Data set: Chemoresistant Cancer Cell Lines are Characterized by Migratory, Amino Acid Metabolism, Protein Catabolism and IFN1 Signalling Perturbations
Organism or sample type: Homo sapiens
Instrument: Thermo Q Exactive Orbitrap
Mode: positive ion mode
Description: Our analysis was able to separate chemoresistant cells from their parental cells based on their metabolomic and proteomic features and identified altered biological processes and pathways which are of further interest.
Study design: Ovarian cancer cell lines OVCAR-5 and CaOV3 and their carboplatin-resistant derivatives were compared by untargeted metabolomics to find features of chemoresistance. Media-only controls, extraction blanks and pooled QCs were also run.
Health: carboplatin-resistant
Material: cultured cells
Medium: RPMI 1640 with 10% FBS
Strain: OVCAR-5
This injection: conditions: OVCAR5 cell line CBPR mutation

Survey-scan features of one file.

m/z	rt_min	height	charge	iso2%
444.9062	15.99	5.8e5	-	-
217.1053	15.99	5.6e5	-	-
702.4958	16.01	3.2e6	-	-
381.9042	16.01	1.9e6	-	-
319.9036	16.01	1.8e6	-	-
559.8573	16.01	8.3e5	-	-
381.8798	16.01	7.8e5	-	-
886.7952	16.01	7.7e5	-	-
950.7349	16.01	6.9e5	-	-
548.8214	16.01	5.7e5	-	-
802.8147	16.02	1.0e6	-	-
759.8209	16.02	8.2e5	-	-
610.9167	16.02	5.5e5	-	-
1031.7794	16.04	1.2e6	-	-
864.8076	16.04	8.8e5	-	-
352.7552	16.04	7.2e5	-	-
548.9090	16.04	6.0e5	-	-
234.8935	16.04	5.8e5	-	-
351.2731	16.04	5.7e5	-	-
948.7710	16.06	9.0e5	-	-
1053.2602	16.06	7.1e5	-	-
579.8655	16.07	1.3e6	-	-
128.9152	16.07	9.0e5	-	-
144.9364	16.07	7.9e5	-	-
130.9579	16.09	2.7e6	-	-
128.9731	16.09	2.2e6	-	-
145.0053	16.09	1.2e6	-	-
843.8036	16.09	5.9e5	-	-
748.3312	16.10	1.1e6	-	-
275.9398	16.10	6.4e5	-	-
146.1653	16.12	1.9e6	-	-
128.9694	16.13	2.3e6	-	-
128.9436	16.13	2.3e6	-	-
145.0012	16.13	1.8e6	-	-
128.9338	16.13	1.5e6	-	-
780.8280	16.13	8.5e5	-	-
871.7817	16.13	8.2e5	-	-
147.0005	16.13	7.9e5	-	-
128.9363	16.15	2.3e6	-	-
144.9605	16.15	1.7e6	-	-
628.8055	16.15	9.6e5	-	-
787.7985	16.15	7.6e5	-	-
723.8259	16.15	7.0e5	-	-
942.7526	16.16	1.6e6	-	-
776.8079	16.16	1.5e6	-	-
734.8208	16.16	1.4e6	-	-
650.8343	16.16	1.0e6	-	-
561.8944	16.16	9.7e5	-	-
681.8349	16.16	8.7e5	-	-
1256.6978	16.16	8.7e5	-	-
146.9594	16.16	8.3e5	-	-
438.8327	16.16	6.8e5	-	-
902.7838	16.16	6.8e5	-	-
955.7643	16.16	5.5e5	-	-
920.7700	16.18	1.6e6	-	-
692.8248	16.18	1.4e6	-	-
650.7861	16.18	8.5e5	-	-
730.8247	16.18	5.8e5	-	-
588.7871	16.18	5.7e5	-	-
351.2277	16.18	5.6e5	-	-
204.9225	16.19	3.6e6	-	-
836.7874	16.19	3.6e6	-	-
752.8053	16.19	3.5e6	-	-
690.8051	16.19	3.2e6	-	-
438.8593	16.19	2.5e6	-	-
606.8237	16.19	2.3e6	-	-
460.8409	16.19	2.2e6	-	-
858.7691	16.19	2.2e6	-	-
394.8947	16.19	2.1e6	-	-
482.8232	16.19	1.8e6	-	-
1004.7517	16.19	1.7e6	-	-
1026.7341	16.19	1.2e6	-	-
1172.7156	16.19	1.2e6	-	-
1110.7127	16.19	1.1e6	-	-
620.8180	16.19	9.8e5	-	-
661.8262	16.19	8.1e5	-	-
944.7693	16.19	8.0e5	-	-
796.7681	16.19	7.7e5	-	-
829.7902	16.19	7.7e5	-	-
894.7454	16.19	7.7e5	-	-
703.8175	16.19	7.4e5	-	-
765.8167	16.19	6.5e5	-	-
332.8688	16.21	3.3e6	-	-
248.9123	16.21	3.2e6	-	-
354.8762	16.21	2.7e6	-	-
774.7867	16.21	2.0e6	-	-
262.9069	16.21	1.7e6	-	-
310.8869	16.21	1.6e6	-	-
1088.7340	16.21	1.5e6	-	-
563.8926	16.21	1.4e6	-	-
376.8583	16.21	1.3e6	-	-
346.8892	16.21	7.8e5	-	-
646.8415	16.21	7.8e5	-	-
847.7774	16.21	6.2e5	-	-
522.8420	16.22	2.7e6	-	-
478.8778	16.22	1.9e6	-	-
544.8244	16.22	1.7e6	-	-
306.8707	16.22	1.4e6	-	-
818.8012	16.22	9.8e5	-	-
726.7808	16.22	9.4e5	-	-
704.8002	16.22	7.1e5	-	-
642.7999	16.22	6.9e5	-	-
240.9252	16.22	6.1e5	-	-
156.0701	16.22	6.0e5	-	-
124.9377	16.22	5.8e5	-	-
285.2411	16.22	5.6e5	-	-
332.8944	16.24	3.5e6	-	-
310.9126	16.24	3.4e6	-	-
398.8402	16.24	1.6e6	-	-
284.8888	16.24	1.2e6	-	-
416.8508	16.24	1.0e6	-	-
164.0740	16.24	1.0e6	-	-
712.7861	16.24	8.0e5	-	-
452.8533	16.24	6.3e5	-	-
810.7630	16.24	6.2e5	-	-
368.8709	16.24	5.8e5	-	-
514.8546	16.24	5.4e5	-	-
860.7878	16.25	9.7e5	-	-
745.8094	16.25	7.9e5	-	-
608.8432	16.25	6.5e5	-	-
170.0875	16.27	1.2e6	-	-
183.9749	16.27	9.0e5	-	-
431.9346	16.28	7.1e5	-	-
233.9274	16.28	5.5e5	-	-
370.0128	16.30	3.1e6	-	-
212.9748	16.30	6.9e5	-	-
145.0051	16.31	1.3e6	-	-
145.0286	16.31	8.4e5	-	-
144.9941	16.33	2.2e6	-	-
144.9666	16.33	1.5e6	-	-
128.9404	16.33	1.2e6	-	-
146.9644	16.33	7.4e5	-	-
372.0107	16.34	1.7e6	-	-
217.9986	16.36	8.6e5	-	-
331.2539	16.36	6.3e5	-	-
128.9155	16.36	5.7e5	-	-
190.9928	16.37	7.1e5	-	-
95.0605	16.40	8.3e5	-	-
128.9334	16.40	7.8e5	-	-
464.8351	16.48	6.5e5	-	-
352.7547	16.51	7.2e5	-	-
145.0261	16.54	8.5e5	-	-
146.9707	16.54	8.1e5	-	-
146.9604	16.54	8.0e5	-	-
146.9962	16.54	7.4e5	-	-
144.9618	16.55	1.9e6	-	-
128.9720	16.57	8.6e5	-	-
240.9671	16.58	2.2e6	-	-
145.0036	16.58	2.2e6	-	-
147.0023	16.58	9.8e5	-	-
200.9748	16.60	3.1e6	-	-
144.9580	16.60	1.1e6	-	-
144.9389	16.60	8.3e5	-	-
346.9311	16.61	5.7e5	-	-
285.2413	16.61	5.4e5	-	-
306.9388	16.63	1.6e6	-	-
611.0258	16.63	1.4e6	-	-
633.0074	16.63	1.1e6	-	-
146.9646	16.63	6.0e5	-	-
415.7766	16.65	2.8e6	-	-
203.0528	16.65	9.4e5	-	-
232.1405	16.65	9.0e5	-	-
504.7091	16.65	6.3e5	-	-
281.8202	16.66	1.1e6	-	-
584.0888	16.68	1.8e6	1	-
165.0880	16.68	9.9e5	-	-
589.0440	16.69	1.7e6	-	-
291.1300	16.69	7.1e5	-	-
212.8972	16.71	1.1e6	-	-
170.0925	16.72	1.9e6	-	-
112.0870	16.72	1.7e6	-	-
417.7747	16.72	1.0e6	-	-
144.9612	16.74	1.7e6	-	-
283.8179	16.74	1.5e6	-	-
145.0064	16.74	7.0e5	-	-
219.9967	16.74	5.5e5	-	-
265.1117	16.78	1.5e6	-	-
145.0017	16.80	1.5e6	-	-
144.9569	16.80	6.8e5	-	-
146.9995	16.80	6.8e5	-	-
146.9643	16.80	5.8e5	-	-
325.8489	16.81	1.8e6	-	-
218.1249	16.84	2.3e6	-	-
146.9682	16.84	1.2e6	-	-
110.0714	16.89	1.3e6	-	-
387.2487	16.90	9.3e5	-	-
411.7800	16.92	2.3e6	-	-
337.1717	16.92	1.3e6	-	-
502.7114	16.92	6.3e5	-	-
328.8416	16.93	1.7e6	-	-
277.1030	16.96	1.6e6	-	-
277.2295	16.96	6.9e5	-	-
331.2540	16.99	1.1e6	-	-
132.0655	17.03	6.2e5	-	-
147.9775	17.06	1.4e6	-	-
144.9650	17.07	2.3e6	-	-
146.9625	17.07	1.0e6	-	-
144.9362	17.07	9.3e5	-	-
371.0159	17.12	5.4e5	-	-
305.0979	17.16	2.2e6	-	-
